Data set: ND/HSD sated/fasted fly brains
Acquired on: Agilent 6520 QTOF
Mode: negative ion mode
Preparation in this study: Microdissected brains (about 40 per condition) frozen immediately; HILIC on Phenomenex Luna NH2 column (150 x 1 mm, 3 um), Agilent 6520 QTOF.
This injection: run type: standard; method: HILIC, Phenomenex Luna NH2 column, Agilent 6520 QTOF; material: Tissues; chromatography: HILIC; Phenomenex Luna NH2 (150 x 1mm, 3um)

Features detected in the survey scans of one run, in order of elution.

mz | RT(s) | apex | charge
311.899 | 148 | 9.7e2 | -
246.940 | 148 | 7.1e2 | -
390.965 | 148 | 6.8e2 | -
330.847 | 148 | 6.6e2 | -
348.857 | 148 | 5.5e2 | -
436.281 | 148 | 5.2e2 | -
233.924 | 149 | 1.3e3 | -
187.973 | 149 | 8.3e2 | -
345.012 | 149 | 8.3e2 | -
605.996 | 149 | 7.3e2 | -
1008.017 | 149 | 7.0e2 | -
1031.980 | 150 | 1.4e3 | 1
253.021 | 150 | 1.3e3 | -
827.987 | 150 | 1.2e3 | -
412.823 | 150 | 1.2e3 | -
998.017 | 150 | 1.1e3 | -
994.030 | 150 | 1.1e3 | -
312.986 | 150 | 1.1e3 | -
1017.977 | 150 | 8.8e2 | -
374.849 | 150 | 6.9e2 | -
272.876 | 150 | 5.7e2 | -
709.941 | 150 | 5.4e2 | -
274.879 | 151 | 1.2e3 | -
855.978 | 151 | 1.2e3 | -
354.854 | 151 | 1.0e3 | -
312.902 | 151 | 9.5e2 | -
408.823 | 151 | 6.8e2 | -
138.935 | 152 | 1.0e3 | -
177.041 | 152 | 8.9e2 | -
393.098 | 152 | 6.0e2 | -
397.113 | 152 | 5.5e2 | -
353.857 | 153 | 8.3e2 | -
138.020 | 153 | 5.9e2 | -
262.074 | 153 | 5.2e2 | -
940.002 | 154 | 1.3e3 | -
1010.026 | 154 | 9.5e2 | -
236.173 | 154 | 9.0e2 | -
807.990 | 154 | 8.4e2 | -
281.248 | 154 | 7.6e2 | -
866.003 | 154 | 7.4e2 | -
161.028 | 155 | 1.4e3 | -
963.001 | 155 | 1.3e3 | -
261.063 | 155 | 1.3e3 | -
258.922 | 155 | 1.3e3 | -
236.177 | 155 | 1.2e3 | -
227.109 | 155 | 1.1e3 | -
249.022 | 155 | 8.9e2 | -
867.002 | 155 | 7.3e2 | -
116.928 | 155 | 6.8e2 | -
212.911 | 155 | 6.0e2 | -
283.084 | 156 | 1.2e3 | -
985.001 | 156 | 6.6e2 | -
129.091 | 156 | 6.5e2 | -
362.291 | 157 | 1.4e3 | -
357.120 | 157 | 1.3e3 | -
264.159 | 157 | 1.3e3 | -
212.075 | 157 | 1.2e3 | -
121.030 | 157 | 9.8e2 | -
112.985 | 157 | 9.6e2 | -
287.054 | 157 | 5.8e2 | -
272.882 | 157 | 5.5e2 | -
388.817 | 161 | 5.1e2 | -
214.914 | 163 | 5.0e2 | -
417.075 | 164 | 5.2e2 | -
208.073 | 167 | 1.2e3 | -
386.817 | 168 | 5.8e2 | -
706.988 | 170 | 5.1e2 | -
120.040 | 171 | 8.8e2 | -
287.058 | 173 | 8.5e2 | -
336.326 | 173 | 6.8e2 | -
245.042 | 175 | 7.0e2 | -
116.964 | 175 | 5.2e2 | -
287.052 | 176 | 1.0e3 | -
287.911 | 176 | 6.8e2 | -
305.080 | 177 | 1.0e3 | -
256.090 | 178 | 9.2e2 | -
280.992 | 179 | 5.3e2 | -
225.079 | 179 | 5.2e2 | -
258.920 | 180 | 9.7e2 | -
177.041 | 182 | 8.2e2 | -
194.939 | 184 | 7.4e2 | -
214.913 | 184 | 6.0e2 | -
227.199 | 185 | 7.0e2 | -
241.215 | 185 | 5.5e2 | -
192.900 | 187 | 1.3e3 | -
120.038 | 187 | 9.6e2 | -
807.987 | 187 | 7.5e2 | -
352.853 | 188 | 6.5e2 | -
691.973 | 191 | 1.3e3 | -
233.044 | 192 | 5.8e2 | -
177.041 | 193 | 9.5e2 | -
174.954 | 194 | 1.3e3 | -
325.022 | 194 | 5.9e2 | -
366.890 | 194 | 5.1e2 | -
174.956 | 195 | 1.2e3 | -
388.814 | 195 | 6.1e2 | -
141.016 | 196 | 9.1e2 | -
270.881 | 197 | 1.2e3 | -
150.937 | 197 | 7.0e2 | -
287.914 | 197 | 5.6e2 | -
